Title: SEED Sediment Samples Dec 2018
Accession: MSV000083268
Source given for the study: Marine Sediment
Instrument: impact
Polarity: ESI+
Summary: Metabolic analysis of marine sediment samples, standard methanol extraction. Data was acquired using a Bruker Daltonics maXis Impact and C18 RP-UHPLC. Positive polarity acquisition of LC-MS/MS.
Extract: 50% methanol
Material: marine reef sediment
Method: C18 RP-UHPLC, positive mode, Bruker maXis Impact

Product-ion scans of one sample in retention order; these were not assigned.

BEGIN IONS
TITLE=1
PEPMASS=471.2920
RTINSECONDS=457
471.293 100
354.070 2
198.185 2
177.109 2
END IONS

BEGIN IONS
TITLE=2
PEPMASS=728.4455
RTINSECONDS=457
728.443 100
133.085 7
307.262 7
725.433 5
89.058 5
140.068 4
END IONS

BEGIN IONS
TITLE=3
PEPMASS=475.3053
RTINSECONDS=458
475.305 100
472.297 4
473.297 4
151.083 3
251.043 3
472.799 3
473.336 3
400.281 3
103.076 3
377.222 3
307.111 3
97.099 3
END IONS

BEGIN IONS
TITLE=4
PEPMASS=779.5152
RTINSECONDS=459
779.514 100
305.245 4
508.277 3
507.271 2
133.084 2
307.255 2
255.231 2
END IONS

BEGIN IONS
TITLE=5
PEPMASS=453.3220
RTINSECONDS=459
103.073 100
450.276 57
147.099 56
450.792 53
227.204 41
END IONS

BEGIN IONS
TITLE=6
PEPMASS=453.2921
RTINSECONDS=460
453.291 100
103.074 10
289.161 6
89.058 6
450.283 4
336.221 3
END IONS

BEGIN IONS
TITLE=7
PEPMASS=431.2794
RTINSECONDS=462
431.281 100
138.985 12
156.993 9
428.772 9
END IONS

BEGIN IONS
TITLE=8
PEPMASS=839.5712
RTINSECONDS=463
839.572 100
836.524 2
140.066 2
133.084 2
103.073 1
END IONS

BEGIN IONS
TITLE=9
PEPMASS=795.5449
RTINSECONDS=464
795.545 100
795.441 1
END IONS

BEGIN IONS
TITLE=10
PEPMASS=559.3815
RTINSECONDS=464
559.382 100
556.389 12
557.392 5
80.946 2
283.266 1
END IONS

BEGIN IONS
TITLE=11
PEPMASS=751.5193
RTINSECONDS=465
751.519 100
END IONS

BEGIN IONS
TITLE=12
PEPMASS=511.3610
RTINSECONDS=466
511.361 100
256.263 3
255.231 3
335.252 2
288.067 2
END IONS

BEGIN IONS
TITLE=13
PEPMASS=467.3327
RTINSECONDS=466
467.333 100
226.042 5
282.053 5
227.039 5
223.061 4
225.040 4
301.059 4
255.231 3
299.059 3
207.032 3
209.026 2
208.029 2
281.049 2
224.061 2
END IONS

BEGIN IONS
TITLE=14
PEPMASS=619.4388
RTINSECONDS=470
619.439 100
540.005 14
477.990 6
558.017 4
475.993 4
393.970 3
455.987 3
415.971 2
413.976 2
331.953 1
351.959 1
541.008 1
289.944 1
457.982 1
END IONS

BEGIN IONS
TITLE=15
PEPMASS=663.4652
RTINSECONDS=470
663.467 100
622.044 4
283.263 3
307.266 3
308.264 3
END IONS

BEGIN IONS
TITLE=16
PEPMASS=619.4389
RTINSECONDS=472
619.439 100
540.007 61
477.988 25
558.017 21
393.970 14
475.992 14
415.972 10
455.989 9
413.976 8
331.953 7
541.006 6
351.960 5
457.979 4
289.941 4
END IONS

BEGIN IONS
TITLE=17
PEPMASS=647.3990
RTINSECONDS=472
647.397 100
307.265 3
519.264 2
305.243 2
533.139 2
308.262 2
END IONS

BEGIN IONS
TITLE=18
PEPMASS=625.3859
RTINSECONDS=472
622.029 100
623.032 26
540.006 13
625.384 10
477.987 5
558.015 4
393.969 4
475.994 3
541.006 3
455.985 3
413.976 2
415.975 2
331.952 2
351.960 2
END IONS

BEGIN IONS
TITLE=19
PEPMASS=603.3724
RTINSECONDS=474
603.371 100
307.263 4
346.158 2
308.261 1
461.250 1
600.353 1
133.084 1
348.149 1
END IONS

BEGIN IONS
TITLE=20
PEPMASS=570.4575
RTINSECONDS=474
307.263 100
103.075 34
133.087 31
316.260 21
81.072 20
263.238 19
570.454 17
147.112 16
END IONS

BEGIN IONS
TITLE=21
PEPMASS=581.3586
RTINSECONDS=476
581.357 100
307.261 5
558.006 4
END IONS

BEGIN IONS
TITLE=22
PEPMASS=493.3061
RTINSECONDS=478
493.305 100
490.368 6
307.261 5
491.374 2
95.084 2
81.068 2
437.241 1
161.129 1
133.099 1
93.070 1
490.296 1
490.792 1
174.070 1
END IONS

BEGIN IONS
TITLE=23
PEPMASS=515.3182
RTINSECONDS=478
515.318 100
256.260 6
283.260 5
308.270 5
512.486 4
307.262 4
513.503 4
512.323 4
END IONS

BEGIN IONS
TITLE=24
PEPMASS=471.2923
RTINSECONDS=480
471.293 100
307.263 14
95.084 9
353.266 8
354.070 8
259.085 7
336.061 6
END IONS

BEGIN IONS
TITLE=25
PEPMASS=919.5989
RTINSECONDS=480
919.599 100
307.261 1
308.265 1
END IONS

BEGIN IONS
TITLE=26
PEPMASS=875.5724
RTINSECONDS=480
875.573 100
307.260 1
END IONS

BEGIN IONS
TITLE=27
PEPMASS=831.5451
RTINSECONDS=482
831.545 100
END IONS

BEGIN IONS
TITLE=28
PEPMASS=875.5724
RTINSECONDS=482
875.573 100
309.238 4
451.375 3
449.872 3
450.372 3
450.875 3
309.741 3
196.863 2
282.279 2
310.242 2
451.877 2
256.816 1
283.283 1
452.875 1
END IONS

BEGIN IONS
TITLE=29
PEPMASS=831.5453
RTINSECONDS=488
831.545 100
308.264 1
END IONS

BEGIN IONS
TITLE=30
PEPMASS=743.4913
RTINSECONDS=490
743.492 100
743.351 1
END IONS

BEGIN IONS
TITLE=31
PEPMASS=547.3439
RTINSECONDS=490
547.343 100
283.259 15
119.083 7
307.259 7
545.404 5
END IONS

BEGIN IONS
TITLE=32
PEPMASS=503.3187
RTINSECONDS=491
503.318 100
283.261 18
284.266 4
501.376 1
500.306 1
307.266 1
95.087 1
285.266 1
END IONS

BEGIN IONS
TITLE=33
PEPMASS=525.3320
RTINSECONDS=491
525.331 100
523.359 96
283.263 10
354.075 6
522.332 5
END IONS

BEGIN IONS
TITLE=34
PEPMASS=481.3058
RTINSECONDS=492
481.305 100
283.261 17
479.333 15
284.264 5
478.298 2
END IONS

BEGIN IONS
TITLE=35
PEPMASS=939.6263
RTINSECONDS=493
939.626 100
283.263 2
284.267 1
937.676 1
END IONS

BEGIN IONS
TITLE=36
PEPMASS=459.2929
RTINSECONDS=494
459.294 100
283.261 38
457.343 23
227.194 19
200.205 17
END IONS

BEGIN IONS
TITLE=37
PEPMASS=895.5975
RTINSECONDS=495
895.598 100
283.262 2
284.265 1
198.859 1
893.540 1
END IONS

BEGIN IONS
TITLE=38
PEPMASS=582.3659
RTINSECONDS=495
582.366 100
309.278 6
310.284 3
558.016 1
579.362 1
311.282 1
END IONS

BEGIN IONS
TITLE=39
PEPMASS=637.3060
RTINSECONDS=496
581.243 100
393.086 38
337.023 38
525.180 37
582.247 33
637.305 32
526.182 10
469.117 9
147.115 8
394.090 6
583.247 6
239.046 5
338.028 4
527.186 3
END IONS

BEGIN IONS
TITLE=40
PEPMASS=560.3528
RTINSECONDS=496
560.353 100
309.277 8
310.281 2
133.083 1
419.221 1
135.113 1
END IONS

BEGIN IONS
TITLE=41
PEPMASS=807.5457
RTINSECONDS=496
807.545 100
283.262 1
END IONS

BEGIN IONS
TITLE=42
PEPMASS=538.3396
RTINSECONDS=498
538.339 100
309.278 12
310.284 4
282.280 2
283.261 2
256.258 2
89.059 1
158.963 1
284.289 1
END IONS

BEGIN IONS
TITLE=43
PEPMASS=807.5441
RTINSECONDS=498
807.547 100
307.263 5
309.277 5
END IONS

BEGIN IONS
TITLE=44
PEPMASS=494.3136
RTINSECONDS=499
494.312 100
309.277 12
310.283 3
121.097 1
109.100 1
END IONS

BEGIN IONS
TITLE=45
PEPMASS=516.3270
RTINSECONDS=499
516.326 100
284.266 8
309.277 5
513.506 4
256.257 4
END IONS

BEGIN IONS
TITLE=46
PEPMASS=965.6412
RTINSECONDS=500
965.640 100
309.278 3
310.282 2
961.706 1
675.459 1
END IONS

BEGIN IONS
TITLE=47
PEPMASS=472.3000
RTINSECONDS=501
472.299 100
309.275 10
END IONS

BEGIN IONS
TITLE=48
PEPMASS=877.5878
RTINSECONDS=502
877.588 100
309.277 1
310.281 1
END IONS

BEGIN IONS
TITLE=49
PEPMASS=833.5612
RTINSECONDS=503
833.561 100
309.276 1
310.283 1
END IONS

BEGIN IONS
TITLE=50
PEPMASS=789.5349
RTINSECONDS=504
789.535 100
310.282 1
309.279 1
END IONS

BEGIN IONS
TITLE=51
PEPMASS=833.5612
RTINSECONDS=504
833.562 100
310.283 1
309.275 1
END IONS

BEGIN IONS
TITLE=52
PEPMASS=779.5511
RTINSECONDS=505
779.550 100
309.277 25
133.084 2
310.283 2
89.059 1
307.266 1
777.498 1
776.518 1
776.457 1
335.290 1
177.112 1
END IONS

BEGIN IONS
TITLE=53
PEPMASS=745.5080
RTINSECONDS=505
745.508 100
310.282 1
END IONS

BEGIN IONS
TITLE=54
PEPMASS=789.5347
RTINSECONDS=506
789.535 100
735.523 1
787.499 1
310.282 1
401.299 1
307.263 1
787.988 1
309.276 1
END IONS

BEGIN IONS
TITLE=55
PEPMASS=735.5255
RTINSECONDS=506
735.523 100
309.278 5
END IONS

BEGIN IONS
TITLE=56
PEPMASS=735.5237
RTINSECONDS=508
735.526 100
437.191 8
133.083 7
309.276 7
307.266 7
710.444 4
733.503 4
733.961 4
END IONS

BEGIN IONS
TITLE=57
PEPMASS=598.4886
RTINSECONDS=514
103.074 100
596.600 58
147.099 54
133.084 42
80.948 40
END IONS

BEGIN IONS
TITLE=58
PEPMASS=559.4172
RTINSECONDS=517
559.417 100
559.130 14
559.511 3
END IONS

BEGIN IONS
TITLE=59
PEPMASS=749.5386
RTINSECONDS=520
749.541 100
747.480 3
227.199 2
END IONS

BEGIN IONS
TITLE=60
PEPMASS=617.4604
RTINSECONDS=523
617.460 100
540.006 51
477.989 20
558.018 17
475.993 13
393.969 12
455.985 9
413.976 7
415.971 7
331.950 4
289.943 4
351.962 4
457.985 3
290.927 2
END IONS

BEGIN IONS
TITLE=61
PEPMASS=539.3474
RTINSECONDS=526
539.347 100
256.260 14
311.293 10
284.292 6
184.888 4
355.066 4
283.261 4
282.278 3
285.297 2
END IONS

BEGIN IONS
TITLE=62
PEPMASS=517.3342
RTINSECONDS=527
517.333 100
311.296 7
END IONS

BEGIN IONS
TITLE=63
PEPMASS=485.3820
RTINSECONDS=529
485.382 100
311.290 9
228.227 6
283.260 5
256.263 4
284.266 3
200.202 3
END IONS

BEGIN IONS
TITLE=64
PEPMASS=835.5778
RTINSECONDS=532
835.578 100
833.577 2
311.295 1
312.298 1
END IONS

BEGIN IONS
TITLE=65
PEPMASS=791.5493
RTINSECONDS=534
791.550 100
789.531 5
311.294 1
307.265 1
312.293 1
END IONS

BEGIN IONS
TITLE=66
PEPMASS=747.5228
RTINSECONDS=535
747.523 100
745.508 2
437.198 1
311.289 1
465.247 1
END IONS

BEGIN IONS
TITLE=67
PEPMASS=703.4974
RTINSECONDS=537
703.498 100
351.146 2
END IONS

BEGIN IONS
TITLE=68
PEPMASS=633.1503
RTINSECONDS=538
633.151 100
357.068 6
355.070 5
311.295 3
358.069 3
356.065 3
223.063 2
285.008 2
299.061 2
297.083 2
301.055 2
209.030 2
268.996 2
266.997 2
END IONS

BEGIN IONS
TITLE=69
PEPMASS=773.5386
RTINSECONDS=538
773.538 100
633.147 1
771.519 1
634.138 1
END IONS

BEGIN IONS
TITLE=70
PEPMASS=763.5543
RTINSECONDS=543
763.556 100
307.262 1
284.810 1
END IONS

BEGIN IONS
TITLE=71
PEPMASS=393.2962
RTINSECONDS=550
149.022 100
393.296 51
150.023 12
151.043 5
167.031 4
END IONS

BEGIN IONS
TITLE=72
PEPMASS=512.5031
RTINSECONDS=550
512.503 100
256.262 95
283.262 94
257.265 27
284.264 21
274.275 8
285.268 6
102.090 6
255.238 4
228.231 4
312.296 3
81.068 3
END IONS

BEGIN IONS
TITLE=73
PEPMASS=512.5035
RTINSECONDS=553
256.262 100
283.262 91
512.502 79
284.266 14
257.266 14
274.273 9
228.232 8
102.090 3
311.292 3
198.183 3
258.265 2
229.233 2
80.948 2
255.231 2
END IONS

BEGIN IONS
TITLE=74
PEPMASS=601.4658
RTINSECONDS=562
601.464 100
598.406 4
284.810 3
599.414 2
242.847 2
558.008 2
END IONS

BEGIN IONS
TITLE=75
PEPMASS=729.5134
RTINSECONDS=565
729.512 100
284.813 9
685.444 8
686.436 6
285.815 5
184.884 5
190.896 3
307.265 3
END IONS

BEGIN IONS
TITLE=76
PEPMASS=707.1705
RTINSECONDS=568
707.169 100
357.068 5
355.067 3
361.023 2
356.073 2
223.063 2
287.009 2
224.064 1
358.065 1
372.101 1
359.026 1
373.095 1
281.053 1
266.996 1
END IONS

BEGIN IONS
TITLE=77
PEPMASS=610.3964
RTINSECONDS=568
610.396 100
227.201 18
355.071 4
228.203 4
184.887 3
284.817 2
END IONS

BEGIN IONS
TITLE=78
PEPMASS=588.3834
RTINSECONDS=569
588.384 100
227.200 11
558.015 3
586.047 3
284.812 2
82.945 2
475.984 2
END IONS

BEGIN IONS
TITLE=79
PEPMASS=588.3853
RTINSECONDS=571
588.384 100
558.019 17
184.889 9
284.813 8
227.201 7
559.014 6
455.985 5
95.086 5
END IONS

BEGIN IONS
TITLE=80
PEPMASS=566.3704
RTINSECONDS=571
566.372 100
227.198 8
284.297 6
283.261 2
311.294 2
312.326 2
284.812 2
282.280 2
228.200 1
310.311 1
564.600 1
END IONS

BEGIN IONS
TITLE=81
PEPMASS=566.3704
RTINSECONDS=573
566.369 100
282.276 10
312.322 7
284.298 7
283.271 6
310.314 5
184.893 5
311.312 4
228.202 4
190.898 4
371.174 4
284.811 3
328.331 3
207.101 3
END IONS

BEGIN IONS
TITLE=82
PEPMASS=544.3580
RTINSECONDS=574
544.357 100
541.535 10
184.890 5
312.295 4
285.299 3
END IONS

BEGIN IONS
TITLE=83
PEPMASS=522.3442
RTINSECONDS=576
522.347 100
184.885 10
190.900 8
END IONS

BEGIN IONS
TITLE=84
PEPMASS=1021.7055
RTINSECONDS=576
1021.701 100
227.197 2
228.208 2
284.813 2
384.741 1
END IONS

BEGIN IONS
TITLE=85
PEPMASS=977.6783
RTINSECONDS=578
977.676 100
227.198 3
228.202 1
190.902 1
973.727 1
END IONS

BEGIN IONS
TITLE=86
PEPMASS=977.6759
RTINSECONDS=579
977.675 100
227.202 4
284.811 2
228.205 2
342.773 1
190.898 1
80.946 1
END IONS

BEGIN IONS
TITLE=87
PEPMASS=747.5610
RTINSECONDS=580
747.557 100
342.770 4
107.965 4
709.382 4
256.821 3
284.809 3
END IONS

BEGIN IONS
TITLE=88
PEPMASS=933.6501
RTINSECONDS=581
933.650 100
227.198 2
228.202 1
END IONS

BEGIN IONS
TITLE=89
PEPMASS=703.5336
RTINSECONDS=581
703.533 100
284.813 3
223.065 2
173.076 2
355.082 2
341.012 2
80.945 2
700.501 1
285.810 1
END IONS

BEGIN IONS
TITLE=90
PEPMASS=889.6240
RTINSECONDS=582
889.624 100
227.198 2
228.204 1
END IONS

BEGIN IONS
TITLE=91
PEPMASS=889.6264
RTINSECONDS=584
889.624 100
228.201 2
227.200 1
284.815 1
384.736 1
190.898 1
282.818 1
229.203 1
END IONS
